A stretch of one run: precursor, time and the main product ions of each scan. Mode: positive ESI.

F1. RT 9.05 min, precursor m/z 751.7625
# Product m/z, Int.
751.7654, 999
734.5268, 16
716.6157, 41
664.7042, 15
664.6634, 213
652.6587, 267
652.6218, 20
646.6512, 695
634.6408, 144
628.6202, 52
616.6197, 19
370.3530, 22
284.2935, 31
282.2761, 52
278.2843, 36
264.2683, 166
252.2708, 29
88.1134, 286
88.0785, 22
59.0630, 20

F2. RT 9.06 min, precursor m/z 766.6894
# Product m/z, Int.
766.6898, 999
748.6946, 7
679.5618, 13
649.6604, 9
648.6500, 9
625.4929, 7
581.5447, 5
483.3437, 6
370.3550, 11
184.0742, 10
102.1271, 6
100.1130, 152
83.0880, 10

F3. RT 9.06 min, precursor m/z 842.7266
# Product m/z, Int.
784.6098, 283
784.5758, 896
782.5151, 141
782.4409, 283
701.6856, 847
564.5001, 160
530.3944, 155
184.0739, 584
100.1130, 999
74.1000, 116

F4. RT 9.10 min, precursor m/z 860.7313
# Product m/z, Int.
860.7260, 999
843.7059, 299
825.7032, 55
800.4315, 27
795.5770, 31
758.5795, 30
615.4928, 165
605.5440, 27
603.5234, 28
601.5345, 39
597.4821, 26
589.4722, 54
587.4666, 208
575.5149, 23
573.4945, 40
563.4681, 106
561.4472, 145
549.4907, 131
547.4675, 28
523.4702, 30
515.4159, 78
277.2151, 41

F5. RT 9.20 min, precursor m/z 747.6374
# Product m/z, Int.
747.6353, 999
524.4691, 136
523.4832, 8
523.4725, 42
501.3870, 11
474.3661, 69
473.3519, 29
370.3532, 19
369.3483, 32
184.0818, 18
184.0676, 18
90.0811, 9
89.1161, 46
89.0790, 30
88.1146, 102
88.0764, 114
69.0483, 25
59.0653, 71

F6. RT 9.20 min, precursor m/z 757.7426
# Product m/z, Int.
757.7440, 999
697.5874, 72
338.2463, 20
337.2421, 30
100.1135, 547
83.0871, 34
55.0567, 13

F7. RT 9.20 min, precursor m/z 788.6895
# Product m/z, Int.
788.6866, 999
771.6351, 21
770.6936, 29
770.6760, 8
687.5916, 7
687.5625, 22
577.5242, 12
574.4930, 5
545.4516, 5
517.4347, 8
467.4158, 10
369.3531, 27
313.2693, 7
185.0756, 20
184.0732, 143
100.1136, 83
83.0873, 7

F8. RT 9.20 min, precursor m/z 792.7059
# Product m/z, Int.
792.7070, 999
775.5641, 35
762.4780, 14
756.6114, 62
732.5588, 16
697.5790, 18
696.5959, 62
651.5458, 13
607.5583, 25
577.5043, 8
491.4102, 7
381.3177, 10
369.3619, 6
337.2407, 21
184.0738, 48
135.0066, 8
100.1139, 129
83.0899, 12
74.0971, 19

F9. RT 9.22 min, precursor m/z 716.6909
# Product m/z, Int.
716.6920, 999
680.6348, 17
680.6038, 15
639.6306, 13
438.3768, 19
369.3607, 9
369.3500, 11
184.0741, 16
59.0637, 267

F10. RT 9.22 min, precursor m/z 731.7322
# Product m/z, Int.
731.7269, 999
696.5948, 118
671.6606, 50
671.6060, 292
671.5845, 183
619.5151, 64
370.3653, 25
370.3565, 71
370.3403, 37
369.3618, 62
303.2606, 22
229.2018, 19
184.0721, 227
74.0984, 354

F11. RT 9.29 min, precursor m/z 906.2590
# Product m/z, Int.
906.2583, 999
889.2355, 17
651.1448, 7
577.1271, 7
503.1079, 21
489.0562, 8
429.0891, 232
415.0373, 16
400.9854, 10
369.1225, 7
355.0704, 163
341.0184, 71
295.1040, 17
281.0514, 56
266.9998, 13
221.0844, 48
207.0325, 16
147.0655, 9

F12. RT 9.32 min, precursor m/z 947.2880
# Product m/z, Int.
947.2863, 999
895.7322, 9
883.7317, 8
663.4914, 9
603.5440, 10
100.1128, 10
59.0622, 47

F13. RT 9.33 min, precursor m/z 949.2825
# Product m/z, Int.
949.2902, 999
931.7836, 19
931.7609, 8
100.1147, 17
59.0647, 51

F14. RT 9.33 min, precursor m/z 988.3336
# Product m/z, Int.
988.3323, 999
923.5733, 5
669.4879, 23
643.4755, 13
267.2133, 6
100.1134, 81
88.1137, 33
88.0779, 14
83.0976, 14

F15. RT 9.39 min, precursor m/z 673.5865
# Product m/z, Int.
673.5866, 759
369.3515, 999
367.3383, 98
367.3085, 27
305.2490, 178
233.2214, 43
215.1765, 46
189.1689, 29
161.1347, 98
147.1182, 74
135.1201, 33

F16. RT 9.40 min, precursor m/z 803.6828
# Product m/z, Int.
803.6790, 999
786.6750, 68
785.7485, 65
785.6774, 31
767.6053, 22
743.6221, 44
743.4600, 110
721.5968, 16
718.6030, 273
599.5123, 20
560.4714, 22
523.5276, 14
523.4451, 32
522.5228, 37
462.3638, 17
451.2029, 17
413.2721, 151
265.2682, 20
220.1705, 15
186.0844, 19
184.0756, 38
59.0636, 18

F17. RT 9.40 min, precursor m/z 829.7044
# Product m/z, Int.
829.6993, 999
812.6821, 16
812.6434, 92
793.5791, 16
769.5480, 8
769.5070, 31
744.6361, 8
744.6111, 15
623.4800, 7
439.3660, 18
371.1460, 27
184.0740, 64
59.0626, 51

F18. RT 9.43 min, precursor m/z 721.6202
# Product m/z, Int.
721.6275, 999
580.5348, 255
451.2267, 241
439.3860, 111
184.0708, 31
59.0679, 23
59.0628, 49

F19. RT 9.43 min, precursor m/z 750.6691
# Product m/z, Int.
750.6594, 999
733.6057, 9
651.6851, 13
577.5161, 22
563.5029, 26
561.4896, 14
549.4897, 270
535.4728, 15
521.4594, 34
505.4228, 26
495.4362, 11
493.4298, 28
491.4058, 27
479.4068, 53
477.3999, 80
463.3766, 13
453.3943, 26
451.3792, 50
449.3632, 14
265.2542, 11
88.1139, 85
88.0762, 9

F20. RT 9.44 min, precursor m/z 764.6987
# Product m/z, Int.
747.6488, 79
623.5146, 33
579.5377, 607
575.5340, 38
575.4972, 197
551.4977, 51
547.4767, 682
521.4542, 312
519.4404, 354
496.4435, 36
495.4424, 32
493.4249, 999
491.4076, 126
490.4026, 29
467.4058, 149
465.3970, 430
369.3486, 45
257.2139, 28
237.2175, 38
184.0784, 69
102.1295, 115
100.1126, 35

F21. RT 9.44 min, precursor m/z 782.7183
# Product m/z, Int.
780.0881, 84
747.6290, 96
723.4913, 184
599.4918, 64
579.5275, 50
551.5042, 723
523.4789, 56
523.4621, 76
476.3234, 76
184.0729, 999
88.1130, 608
88.0770, 263

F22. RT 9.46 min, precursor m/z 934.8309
# Product m/z, Int.
917.7235, 232
899.7001, 26
637.4817, 27
625.5165, 134
623.5029, 999
621.4915, 55
613.4839, 106
599.5107, 24
339.2889, 23
337.2740, 80
88.1132, 41

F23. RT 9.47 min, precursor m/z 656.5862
# Product m/z, Int.
656.5925, 316
639.5886, 43
639.5668, 128
639.4453, 65
639.3887, 43
621.4352, 96
621.4062, 64
591.3845, 102
591.3682, 107
579.3519, 134
549.3025, 80
369.3537, 999
337.0722, 39
309.0449, 219
281.0169, 54
253.2081, 51
247.2493, 27
189.1658, 47
161.1292, 22
149.1362, 31
147.1186, 26

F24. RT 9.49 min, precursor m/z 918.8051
# Product m/z, Int.
918.8069, 999
915.8408, 17
901.7881, 28
901.7137, 23
883.7747, 796
865.7650, 31
853.5251, 18
823.4631, 22
627.5458, 20
621.5432, 31
620.5379, 22
619.5279, 106
618.5212, 50
605.5546, 85
604.5201, 16
603.5338, 162
602.5256, 46
601.5197, 188
599.5054, 127
579.5161, 16
577.5147, 29
261.2240, 33

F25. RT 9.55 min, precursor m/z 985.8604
# Product m/z, Int.
968.7350, 481
968.2400, 465
925.6768, 470
925.6017, 514
895.7644, 462
881.6042, 401
677.4742, 691
507.1018, 533
506.1047, 999
504.1078, 564
432.0950, 843
432.0716, 411
431.0814, 551
357.0723, 912
355.0682, 564
343.0072, 456
342.0146, 402
283.0482, 999
282.0528, 519
281.0510, 704
221.0861, 387

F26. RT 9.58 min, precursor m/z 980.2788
# Product m/z, Int.
980.2766, 999
977.1946, 5
963.7218, 6
963.2556, 17
725.1468, 7
503.1068, 113
475.0155, 5
429.0878, 134
415.0367, 26
400.9855, 8
369.1228, 8
355.0688, 98
341.0175, 51
326.9654, 5
295.1046, 15
281.0511, 90
267.0010, 8
221.0829, 41
207.0313, 9
147.0647, 10

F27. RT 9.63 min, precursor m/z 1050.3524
# Product m/z, Int.
1050.3417, 999
184.0768, 115
100.1203, 106
88.1123, 267
88.0749, 20

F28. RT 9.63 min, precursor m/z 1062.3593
# Product m/z, Int.
1062.3621, 999
184.0734, 39
100.1134, 143

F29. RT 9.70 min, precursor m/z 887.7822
# Product m/z, Int.
870.7249, 305
852.7195, 24
614.4860, 42
578.5222, 95
577.5169, 47
576.5073, 999
575.5042, 522

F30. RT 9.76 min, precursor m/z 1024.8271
# Product m/z, Int.
1006.9163, 414
1006.8760, 207
889.6252, 97
184.0925, 133
184.0751, 954
100.1134, 999

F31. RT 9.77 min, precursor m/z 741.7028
# Product m/z, Int.
580.5364, 216
579.5359, 55
552.5074, 409
551.5026, 111
524.4769, 366
523.4725, 129
496.4452, 239
495.4423, 122
468.4123, 999
467.4089, 521
440.3828, 292
439.3776, 228

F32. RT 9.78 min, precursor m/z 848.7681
# Product m/z, Int.
848.7628, 999
570.4556, 9
100.1136, 207
83.0865, 11
74.0984, 11

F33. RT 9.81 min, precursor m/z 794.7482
# Product m/z, Int.
777.6904, 73
605.5389, 173
604.5385, 80
579.5250, 65
577.5106, 999
576.5072, 584
575.5025, 137
551.4957, 105
550.4933, 88
549.4775, 639
548.4763, 452
547.4729, 108
523.4614, 228
522.4611, 197
521.4481, 865
520.4442, 770
519.4412, 217
497.4461, 911
496.4433, 896
495.4358, 624
494.4276, 369
493.4245, 145

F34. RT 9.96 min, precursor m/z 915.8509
# Product m/z, Int.
898.7594, 272
616.5029, 51
615.5003, 27
604.5387, 999
603.5344, 501
602.5237, 49
601.5195, 26
88.1135, 117
88.0772, 28

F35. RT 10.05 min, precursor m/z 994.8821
# Product m/z, Int.
926.7067, 76
895.7128, 223
675.5397, 355
673.5345, 194
601.5007, 244
446.3829, 263
445.3868, 157
445.3635, 367
430.3805, 232
429.3795, 747
116.1461, 999
116.1099, 54
115.0856, 107
89.1167, 106
88.1145, 378
88.0763, 222

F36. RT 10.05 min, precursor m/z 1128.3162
# Product m/z, Int.
1128.3145, 999
1124.6801, 6
1111.3163, 15
1111.2775, 25
651.1411, 9
577.1237, 15
503.1067, 45
429.0876, 127
415.0388, 16
369.1223, 15
355.0686, 128
341.0220, 26
295.1047, 14
281.0535, 48
267.0006, 6
221.0841, 41
207.0325, 11
147.0656, 8

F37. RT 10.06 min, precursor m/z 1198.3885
# Product m/z, Int.
1198.3925, 999
88.1144, 190

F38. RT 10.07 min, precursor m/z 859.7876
# Product m/z, Int.
842.7328, 678
824.7210, 102
602.5234, 744
601.5188, 307
600.5068, 747
599.4995, 333
588.5099, 124
587.5055, 65
586.4919, 319
585.4911, 143
578.5217, 84
576.5068, 128
575.5004, 65
574.4888, 252
573.4899, 113
564.5068, 606
563.5039, 328
562.4920, 999
561.4886, 583
560.4761, 500
559.4690, 264
339.2910, 63

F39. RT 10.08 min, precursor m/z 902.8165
# Product m/z, Int.
902.8088, 999
899.8307, 9
646.4891, 14
622.4858, 9
598.4877, 9
575.5038, 9
100.1136, 176
83.0876, 14
74.0989, 11

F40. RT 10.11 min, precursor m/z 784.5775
# Product m/z, Int.
784.5822, 999
567.5482, 10
553.4874, 9
552.5082, 47
539.4968, 104
539.4736, 9
538.4959, 115
537.4836, 23
537.4597, 21
525.4725, 108
524.4930, 66
523.5006, 14
523.4628, 18
511.5070, 9
511.4577, 110
510.4553, 136
509.4566, 45
497.4454, 27
496.4443, 40
495.4336, 27
184.0727, 208
124.9970, 11

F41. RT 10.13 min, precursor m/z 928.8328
# Product m/z, Int.
928.8232, 999
925.7761, 6
648.5034, 9
624.5032, 7
100.1131, 162
83.0869, 13
74.0986, 15

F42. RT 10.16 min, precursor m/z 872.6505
# Product m/z, Int.
869.9852, 34
855.7433, 699
837.7350, 88
603.5350, 24
601.5183, 340
599.5025, 842
577.5180, 249
575.5027, 999
573.4878, 427
337.2755, 39
319.2645, 23
313.2752, 51
263.2383, 84
261.2225, 43
245.2280, 30
239.2384, 25

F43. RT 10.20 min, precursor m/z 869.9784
# Product m/z, Int.
852.7878, 183
852.7075, 122
782.5492, 117
589.6096, 202
588.6182, 354
574.5928, 250
574.4880, 999
572.4636, 150
553.4961, 327
551.4941, 98
266.2830, 102
265.2724, 306
184.0789, 85
159.1145, 105
113.0974, 222
88.1149, 124

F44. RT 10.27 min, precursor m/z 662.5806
# Product m/z, Int.
369.3531, 999
368.1716, 20
367.3351, 101
365.3224, 98
287.2753, 47
259.2431, 23
243.2048, 24
233.2297, 24
215.1856, 25
175.1499, 21
161.1330, 35
147.1187, 46
135.1151, 29

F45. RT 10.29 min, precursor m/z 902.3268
# Product m/z, Int.
902.3226, 999
900.7957, 120
884.7874, 235
884.7563, 250
628.5281, 479
627.5216, 303
626.5223, 253
613.8883, 252
604.5145, 243
603.5192, 124
602.5096, 389
601.5100, 260
600.5150, 121
598.8556, 114
597.8621, 723
580.5251, 841
579.5248, 917
578.5229, 863
577.5061, 305
341.2910, 105
288.2393, 114
204.1833, 105

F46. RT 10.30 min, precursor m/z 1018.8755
# Product m/z, Int.
1018.8676, 999
1001.7913, 107
1001.7067, 828
958.7441, 39
958.6873, 39
930.7650, 348
677.4443, 44
604.5577, 21
604.5265, 41
603.5467, 69
576.5291, 30
576.4969, 20
575.4971, 159
551.5100, 50
550.5024, 53
550.4858, 92
549.4882, 129
381.3035, 25
366.1797, 24
188.1257, 17
88.1114, 100
88.0723, 53

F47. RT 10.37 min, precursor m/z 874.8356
# Product m/z, Int.
871.9894, 31
857.7567, 342
839.7479, 55
603.5293, 209
601.5155, 999
577.5155, 810
575.5005, 884
573.4872, 39
339.2897, 41
313.2742, 47
265.2527, 45
263.2372, 85
245.2269, 27
239.2372, 29

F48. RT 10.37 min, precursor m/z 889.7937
# Product m/z, Int.
889.7903, 999
874.7811, 17
872.7617, 25
871.8880, 30
871.8533, 26
870.8688, 15
839.7402, 11
609.5522, 18
609.5326, 19
607.5298, 52
603.5350, 52
602.5203, 59
601.5163, 157
592.5343, 68
591.5324, 48
590.5244, 52
589.5159, 50
577.5165, 112
576.5190, 16
575.5001, 114
265.2601, 13
263.2377, 11

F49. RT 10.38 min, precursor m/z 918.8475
# Product m/z, Int.
918.8467, 77
614.8964, 256
613.8917, 999
612.8855, 89

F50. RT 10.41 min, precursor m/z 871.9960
# Product m/z, Int.
854.8531, 962
854.7214, 999
784.5871, 142
601.5120, 279
600.5150, 124
600.4931, 93
598.4910, 544
597.4855, 248
591.5423, 123
589.5125, 369
577.5330, 182
576.6074, 182
576.5074, 486
575.5065, 364
574.6044, 121
574.4820, 273
573.4818, 606
572.5809, 926
551.4971, 119

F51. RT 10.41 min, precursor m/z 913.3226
# Product m/z, Int.
913.3189, 999
910.4195, 13
896.7643, 15
895.8597, 53
894.8585, 194
639.5463, 9
626.5234, 11
625.5174, 16
614.6142, 39
613.8922, 47
613.5251, 18
612.8881, 102
611.8766, 148
610.8708, 275
609.8651, 281
608.8600, 254
607.8486, 19
592.5408, 14
591.5295, 65
589.5145, 12
392.3985, 9
264.2678, 43

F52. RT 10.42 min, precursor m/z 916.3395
# Product m/z, Int.
916.3410, 999
614.8917, 25
613.8930, 203
612.8843, 479
611.8792, 539
610.8715, 52

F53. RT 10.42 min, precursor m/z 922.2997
# Product m/z, Int.
922.2980, 999
905.7589, 6
623.5258, 7
623.5002, 12
617.9014, 29
616.8941, 46
615.9032, 30
614.9193, 9
613.9100, 7
612.8970, 9
612.8806, 11
611.8694, 7
102.1279, 13

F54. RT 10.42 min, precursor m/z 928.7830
# Product m/z, Int.
925.8712, 42
911.7946, 800
910.7959, 52
893.7935, 105
633.5753, 83
632.5667, 42
631.5582, 646
630.5546, 564
629.5390, 999
628.5383, 650
627.5323, 213
605.5409, 271
604.5389, 316
603.5270, 345
602.5217, 260
601.5143, 271
600.5072, 187
599.5026, 103
579.5280, 34

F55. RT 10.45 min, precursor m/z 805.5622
# Product m/z, Int.
805.5620, 246
745.5473, 999
369.3676, 100
369.3452, 61
317.1839, 218

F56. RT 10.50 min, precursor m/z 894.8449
# Product m/z, Int.
894.8353, 999
859.6885, 5
834.7573, 9
829.6795, 7
623.5168, 10
612.6078, 5
578.5277, 6
578.5151, 5
577.5224, 14
577.5016, 7
551.5052, 8
88.1132, 149
88.0779, 42

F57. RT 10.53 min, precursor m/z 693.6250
# Product m/z, Int.
693.6309, 597
676.6124, 29
676.6009, 29
633.4666, 28
372.3627, 372
371.3580, 999
370.3546, 742
369.3510, 282
274.2684, 23
260.2432, 32
248.2422, 31
245.2169, 22
244.2077, 33
243.2012, 26
166.1738, 27
161.1302, 21
149.1285, 38

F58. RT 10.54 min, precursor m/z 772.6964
# Product m/z, Int.
772.6982, 999
370.3479, 28
344.1936, 40
343.1918, 90
184.0737, 39
100.1141, 314
83.0868, 36
55.0596, 8

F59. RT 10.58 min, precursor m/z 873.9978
# Product m/z, Int.
856.8622, 148
856.7538, 508
838.7370, 32
758.5735, 31
758.5538, 31
602.5234, 193
600.5046, 706
599.5093, 442
578.5275, 113
577.5418, 86
577.5186, 44
576.5142, 999
575.5120, 449
574.5933, 133
574.5073, 105
574.4853, 238
573.5032, 103
573.4719, 35
552.5095, 67
265.2495, 80
263.2384, 39
261.2242, 34

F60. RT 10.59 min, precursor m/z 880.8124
# Product m/z, Int.
880.8140, 999
863.7982, 10
635.5905, 9
609.5837, 6
608.5511, 6
607.5494, 90
606.5460, 129
605.5411, 88
604.5380, 30
603.5339, 8
583.5538, 27
582.5444, 30
581.5349, 123
580.5303, 175
579.5273, 152
578.5170, 90
577.5137, 45
576.5011, 19
551.4875, 6

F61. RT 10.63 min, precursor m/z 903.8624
# Product m/z, Int.
886.7955, 155
868.7855, 27
630.5543, 90
629.5497, 38
606.5542, 506
605.5511, 268
604.5385, 999
603.5358, 572
602.5237, 590
601.5200, 316
580.5391, 27
578.5221, 45
577.5207, 25
576.5077, 21
339.2897, 22

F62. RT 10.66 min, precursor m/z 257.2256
# Product m/z, Int.
257.2295, 999
240.1494, 485
216.0477, 108
175.1430, 438
173.1421, 73
173.1292, 574
131.0881, 211
131.0760, 42
102.0877, 112
98.9759, 110
89.0362, 208

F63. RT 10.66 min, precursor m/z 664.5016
# Product m/z, Int.
440.2053, 225
369.3542, 999
367.3398, 51
147.1228, 33
121.1005, 59

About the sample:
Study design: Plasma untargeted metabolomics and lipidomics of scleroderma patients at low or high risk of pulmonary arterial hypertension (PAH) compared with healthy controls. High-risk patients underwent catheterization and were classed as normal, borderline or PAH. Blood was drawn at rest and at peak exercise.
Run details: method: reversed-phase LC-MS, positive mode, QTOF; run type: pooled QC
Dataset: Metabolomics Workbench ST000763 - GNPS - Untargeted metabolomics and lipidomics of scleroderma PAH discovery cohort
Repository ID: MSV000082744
